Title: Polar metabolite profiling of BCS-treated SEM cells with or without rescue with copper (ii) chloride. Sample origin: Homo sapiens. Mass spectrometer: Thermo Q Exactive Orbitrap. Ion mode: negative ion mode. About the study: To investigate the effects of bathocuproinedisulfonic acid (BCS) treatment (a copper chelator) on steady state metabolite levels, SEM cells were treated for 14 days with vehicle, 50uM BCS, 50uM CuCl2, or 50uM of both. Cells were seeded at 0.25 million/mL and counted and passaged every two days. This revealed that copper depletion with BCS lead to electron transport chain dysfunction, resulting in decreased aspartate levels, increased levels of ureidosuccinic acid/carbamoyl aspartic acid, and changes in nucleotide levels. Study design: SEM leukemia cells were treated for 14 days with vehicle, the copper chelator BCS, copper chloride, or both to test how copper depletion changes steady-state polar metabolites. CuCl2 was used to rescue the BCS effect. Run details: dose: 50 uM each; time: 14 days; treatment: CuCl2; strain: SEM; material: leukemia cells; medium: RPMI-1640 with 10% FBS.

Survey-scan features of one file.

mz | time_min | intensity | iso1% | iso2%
241.012 | 11.23 | 8.9e5 | 8 | -
388.966 | 11.23 | 4.4e5 | 17 | -
558.913 | 11.23 | 3.0e5 | - | -
394.031 | 11.23 | 1.1e5 | - | -
265.057 | 11.23 | 1.0e5 | - | -
279.015 | 11.25 | 1.3e6 | 12 | -
295.046 | 11.25 | 1.2e5 | - | -
179.020 | 11.25 | 1.6e6 | 6 | -
287.041 | 11.25 | 2.0e5 | - | -
135.072 | 11.25 | 1.5e5 | - | -
744.086 | 11.25 | 1.0e5 | - | -
167.035 | 11.25 | 1.0e5 | - | -
363.069 | 11.28 | 2.8e5 | - | -
241.035 | 11.28 | 1.6e5 | - | -
357.047 | 11.28 | 1.4e5 | - | -
261.966 | 11.30 | 1.3e6 | 8 | -
249.025 | 11.30 | 4.3e5 | - | -
309.047 | 11.30 | 3.2e5 | - | -
509.059 | 11.30 | 2.5e5 | 21 | -
319.044 | 11.30 | 2.3e5 | - | -
175.036 | 11.30 | 1.3e6 | 7 | -
132.030 | 11.30 | 1.3e6 | - | -
367.031 | 11.30 | 2.3e5 | 14 | -
282.994 | 11.30 | 1.4e5 | - | -
141.019 | 11.30 | 1.2e5 | - | -
267.036 | 11.32 | 5.6e5 | - | -
249.062 | 11.32 | 5.0e5 | - | -
293.052 | 11.33 | 1.4e6 | 11 | -
247.046 | 11.33 | 1.4e6 | 10 | -
281.051 | 11.33 | 2.7e5 | - | -
256.046 | 11.33 | 1.1e5 | - | -
259.023 | 11.33 | 1.1e5 | - | -
333.047 | 11.35 | 2.5e5 | - | -
347.062 | 11.35 | 1.6e5 | - | -
391.089 | 11.35 | 1.5e5 | - | -
237.004 | 11.35 | 1.5e5 | - | -
189.041 | 11.35 | 1.1e5 | - | -
159.030 | 11.35 | 1.0e5 | - | -
275.041 | 11.38 | 1.0e6 | 11 | -
323.062 | 11.38 | 1.6e5 | - | -
